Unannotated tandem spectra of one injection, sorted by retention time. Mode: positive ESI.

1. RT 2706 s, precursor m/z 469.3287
strong (>30%): 452.471 451.441 329.260
medium (5-30%): 460.890 450.519 424.503 409.217 384.194 381.075 330.137 189.053 170.925
weak (<5%): 442.975 441.398 436.393 427.380 419.413 413.488 412.212 411.424 399.348 398.362 395.357 385.432 355.155 283.175 282.278 269.193 247.152 184.929 181.125 175.104 144.129

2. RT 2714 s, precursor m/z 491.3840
strong (>30%): 473.509
medium (5-30%): 483.520 446.433 445.445 435.470 433.480 431.363 417.441
weak (<5%): 482.704 474.532 463.414 419.494 415.347 391.338 387.354 271.221 249.191 233.180 205.215 165.165 151.067

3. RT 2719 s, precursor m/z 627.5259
strong (>30%): 341.322 340.313 339.317
medium (5-30%): 609.594 270.310 269.167
weak (<5%): 610.614 571.493 344.388 271.314 203.236

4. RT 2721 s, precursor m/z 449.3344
strong (>30%): 431.481 309.194
medium (5-30%): 432.421 329.368 308.253 307.286 291.203 290.270 289.243 165.168 151.163 142.177 141.096 122.955 99.024 86.123 85.100
weak (<5%): 433.228 419.431 407.501 405.484 390.382 376.388 305.358 295.176 287.278 275.284 207.200 191.214 169.059 167.069 149.078 139.132 137.094 111.141 109.098

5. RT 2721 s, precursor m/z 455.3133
strong (>30%): 455.310
medium (5-30%): 315.156
weak (<5%): 436.489 329.171 315.672 222.124 200.818 155.143 138.926 109.101

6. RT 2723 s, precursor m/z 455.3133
strong (>30%): 438.516 437.512 436.673
medium (5-30%): 446.710 419.447 411.347 410.449 398.909 397.354 395.376 329.401 315.239 287.306 275.328 216.130 205.198 199.056
weak (<5%): 424.099 420.399 394.414 391.414 383.361 377.449 370.707 351.303 330.249 327.352 323.338 301.351 297.370 283.093 280.274 227.187 217.987 217.133 184.215

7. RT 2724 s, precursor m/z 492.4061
strong (>30%): 448.390
medium (5-30%): 476.545 475.503 447.485 437.381
weak (<5%): 457.459 433.456 209.107

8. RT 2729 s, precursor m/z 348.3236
strong (>30%): 331.177 330.394
medium (5-30%): 332.205 318.132 313.217 304.260 302.187 292.683 288.093 284.212 278.254 273.089 264.283 260.249 245.251 177.054 151.153 117.982
weak (<5%): 286.202 285.171 163.050 123.094 111.046

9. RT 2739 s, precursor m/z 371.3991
strong (>30%): 355.141 259.175
medium (5-30%): 356.218 354.258 353.310 315.299 283.317 268.328 245.267 241.129 227.221 171.129 147.082 128.999
weak (<5%): 329.165 309.312 282.173 261.161 203.166 189.223 177.147 133.070 124.155

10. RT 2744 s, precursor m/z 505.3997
strong (>30%): 487.462 449.296
medium (5-30%): 488.506 486.813 473.481 469.553 459.481 448.429 445.423 431.501 417.502 407.463 389.375
weak (<5%): 496.879 475.502 471.264 468.682 461.367 450.095 419.510 416.500 405.492 403.392 401.435 375.436 357.268 253.296 238.234 221.281 193.117 163.113 153.071 141.985 137.030 130.164 123.010

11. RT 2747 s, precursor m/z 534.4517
strong (>30%): 517.547 516.474
medium (5-30%): 507.422 502.692 498.501 489.591 478.361 471.495 449.160 447.443 432.508 391.423 342.976 314.675 252.244 227.279 199.110
weak (<5%): 493.135 491.414 477.404 470.354 462.192 451.370 443.349 422.376 403.245 298.285 293.173 266.269 263.324 259.236 255.254 237.263 155.198 140.131 137.059

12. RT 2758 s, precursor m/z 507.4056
strong (>30%): 489.561
medium (5-30%): 490.477 471.532 461.486 451.444 447.479 329.405 225.046 132.092
weak (<5%): 498.973 491.432 477.542 450.414 449.474 448.526 433.493 421.660 417.355 409.418 353.299 271.211 263.170 259.139 253.155 243.132 235.039 197.140 195.064 181.032 155.148 137.153

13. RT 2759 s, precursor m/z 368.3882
strong (>30%): 353.270 350.329 338.421 312.234
medium (5-30%): 354.360 351.371 340.385 339.328 327.207 324.398 313.128 310.385 309.126 308.312 219.192
weak (<5%): 341.421 333.372 326.378 318.312 296.352 292.251 282.181 281.217 271.214 268.255 255.134 241.148 226.212 224.124 168.055 163.118 140.084 132.054 106.101

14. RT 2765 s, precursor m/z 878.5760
strong (>30%): 791.567
medium (5-30%): 861.810 860.699 792.637 754.545 436.969 286.987
weak (<5%): 843.698 828.769 827.770 826.549 820.643 816.839 804.706 799.727 782.459 759.743 756.629 747.818 709.708 693.877 652.553 615.705 604.615 596.353 545.622 464.434 431.385

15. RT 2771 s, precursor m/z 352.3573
strong (>30%): 321.316 303.309 296.338 282.343 268.204 254.202 240.171 226.194 212.225 198.146 184.091 170.151
medium (5-30%): 335.348 334.357 310.302 297.255 292.242 207.151 182.127 177.151 163.128 156.135 149.112 142.103 127.991 123.071 114.072 111.088 109.064 96.984 95.048
weak (<5%): 281.313 225.254 151.074 139.058 125.054

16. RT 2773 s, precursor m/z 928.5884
strong (>30%): 286.935
medium (5-30%): 911.672 843.655 665.695 647.387
weak (<5%): 910.730 625.327 485.246 305.005 268.976

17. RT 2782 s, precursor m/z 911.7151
strong (>30%): 651.765
medium (5-30%): 893.663 827.633 826.688 369.321
weak (<5%): 839.039 825.703 726.919 725.676 656.900 652.801 387.321

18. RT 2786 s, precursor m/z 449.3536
strong (>30%): 431.460 309.241 308.242 291.234 290.189 289.194 142.076 141.078 85.062
medium (5-30%): 413.429 307.205 149.953 143.081 100.044 99.046 86.063
weak (<5%): 430.477 404.347 393.483 389.467 383.349 293.327 287.724 193.225 168.065 151.122 148.995 137.054 123.104 109.106 83.091

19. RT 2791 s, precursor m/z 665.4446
strong (>30%): 648.526 647.465 609.531 607.420
medium (5-30%): 656.586 630.734 629.903 608.449 605.580 577.435 553.405 541.427 539.352 475.718 470.481 339.856 184.060
weak (<5%): 650.240 603.627 602.660 589.895 563.701 562.427 560.369 557.691 549.497 537.535 533.493 511.501 503.524 471.503 418.489 411.485 392.167 354.235 341.407

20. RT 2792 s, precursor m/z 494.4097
strong (>30%): 449.397
medium (5-30%): 477.411 476.453 448.373 439.280
weak (<5%): 462.414 434.462

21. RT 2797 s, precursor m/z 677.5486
strong (>30%): 184.073
medium (5-30%): 186.078 185.077

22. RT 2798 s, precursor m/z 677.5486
strong (>30%): 185.020 184.015
medium (5-30%): 659.644 186.010
weak (<5%): 621.546

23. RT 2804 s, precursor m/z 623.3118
strong (>30%): 606.251 322.005 267.229
weak (<5%): 604.427 249.315

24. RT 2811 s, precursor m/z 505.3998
strong (>30%): 487.449
medium (5-30%): 449.392 447.362 445.534 421.267 407.377 195.090
weak (<5%): 472.685 469.463 459.735 435.375 433.517 417.447 383.414 375.669 374.289 365.271 340.414 278.345 263.249 237.256 206.968 179.126 154.994 125.002 123.156

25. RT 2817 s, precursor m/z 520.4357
strong (>30%): 484.985 447.494 264.245
medium (5-30%): 478.831 475.512 474.769 465.525 464.310 463.328 462.479 461.476 460.430 446.496 445.459 436.497 433.474 415.232 385.185 381.748 378.388 362.387 336.411 322.391 311.343 309.336 308.200 306.220 299.693 280.970 254.283 210.039 207.254 203.176 202.005 177.198 133.937

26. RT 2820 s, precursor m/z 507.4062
strong (>30%): 489.561
medium (5-30%): 490.459 488.500 471.548 461.368 451.425 447.422 329.387 271.058 251.224
weak (<5%): 495.460 477.582 475.551 465.569 462.451 449.491 448.447 435.651 409.283 295.262 269.175 253.081 250.223 235.026 225.109 181.191 139.010 132.029

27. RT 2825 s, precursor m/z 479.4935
strong (>30%): 461.516 140.087
medium (5-30%): 462.479 434.438 433.410 419.355 405.499 141.094
weak (<5%): 443.714 423.380 421.471 420.435

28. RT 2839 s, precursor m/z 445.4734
strong (>30%): 429.061 132.044
medium (5-30%): 427.437
weak (<5%): 430.241 403.449 307.369 289.074 139.125

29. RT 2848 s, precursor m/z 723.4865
strong (>30%): 184.073
medium (5-30%): 540.468 185.077 146.982
weak (<5%): 501.232 326.353 280.156 271.154 228.873 200.789 172.822 124.970

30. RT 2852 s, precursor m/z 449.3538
strong (>30%): 291.187 290.198 289.244 142.098 141.071
medium (5-30%): 431.482 309.303 308.243 307.229 143.100 100.059 99.036 86.065 85.047
weak (<5%): 432.824 413.492 389.437 151.034 150.076 148.965

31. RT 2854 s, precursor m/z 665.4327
strong (>30%): 647.539 609.428
medium (5-30%): 591.456
weak (<5%): 553.361

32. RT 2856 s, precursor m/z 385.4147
strong (>30%): 213.241 212.237
medium (5-30%): 367.413 366.407 324.333 217.235 216.232
weak (<5%): 240.266 184.205 119.085

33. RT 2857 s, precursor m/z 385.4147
strong (>30%): 368.426 367.360 213.253 212.214
medium (5-30%): 366.719 323.361 311.138 303.344 301.363 297.213 293.206 227.097 195.189 173.059 129.106 121.038
weak (<5%): 376.327 325.269 305.264 299.257 273.118 245.262 215.166 201.166 191.020 137.073

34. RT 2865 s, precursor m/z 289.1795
strong (>30%): 271.258
medium (5-30%): 273.232 272.207 261.191 244.207 231.057 229.088 228.265 219.226 207.041 205.224 203.092 202.129 163.154 137.177 135.142 124.125 122.125 121.164 109.057 107.078 106.101
weak (<5%): 243.095 213.200 149.090 133.177

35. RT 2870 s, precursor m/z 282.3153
strong (>30%): 265.202 247.304
medium (5-30%): 264.228 246.249 224.190
weak (<5%): 266.270 222.185 207.099 195.100 191.217 184.184 177.159 175.082 163.173 149.167 142.038 129.163 128.062 121.104 114.083 111.074 97.079

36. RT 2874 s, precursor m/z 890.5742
strong (>30%): 872.772 832.611 831.511 803.628 707.645 286.977
medium (5-30%): 882.714 873.705 872.093 858.560 855.582 844.782 827.502 816.781 809.724 808.663 805.797 804.511 764.736 750.711 728.891 722.610 717.381 712.512 704.690 681.599 674.932 653.789 630.659 607.832 585.521 521.339 469.390 457.419 430.306 288.030

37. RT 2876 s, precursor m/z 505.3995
strong (>30%): 496.882 488.506 477.534 469.561 463.484 459.843 458.946 449.421 447.656 427.510 421.666 415.468 389.737 361.276 305.351 167.137
medium (5-30%): 486.676 475.745 464.376 448.689 423.427 401.454 375.441 351.335 335.316 277.303 227.193 221.228 220.220 197.242 195.174 193.161 151.100 130.157 123.019 121.109

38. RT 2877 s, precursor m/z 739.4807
strong (>30%): 680.549
medium (5-30%): 722.604 721.759 694.602 679.857 598.671 596.806 556.715 503.509
weak (<5%): 720.954 697.852 691.868 686.522 663.189 652.477 651.805 648.500 641.600 638.636 615.675 603.733 600.029 597.693 566.465 505.601 469.451 458.377 285.267 223.103

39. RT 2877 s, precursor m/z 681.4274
strong (>30%): 569.302 537.276 513.240
medium (5-30%): 647.422 625.366 593.339 591.360 535.297 495.268 481.213 457.178
weak (<5%): 681.426 649.403 607.352 551.340 479.233 439.204

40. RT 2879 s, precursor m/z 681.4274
strong (>30%): 625.438
medium (5-30%): 647.546 569.381
weak (<5%): 591.454

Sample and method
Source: Homo sapiens
Acquired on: LTQ Orbitrap Velos
Treatment: icMERS-CoV infection
Material: primary lung fibroblasts
Method: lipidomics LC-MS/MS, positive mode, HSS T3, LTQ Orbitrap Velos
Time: 0 h
Dataset: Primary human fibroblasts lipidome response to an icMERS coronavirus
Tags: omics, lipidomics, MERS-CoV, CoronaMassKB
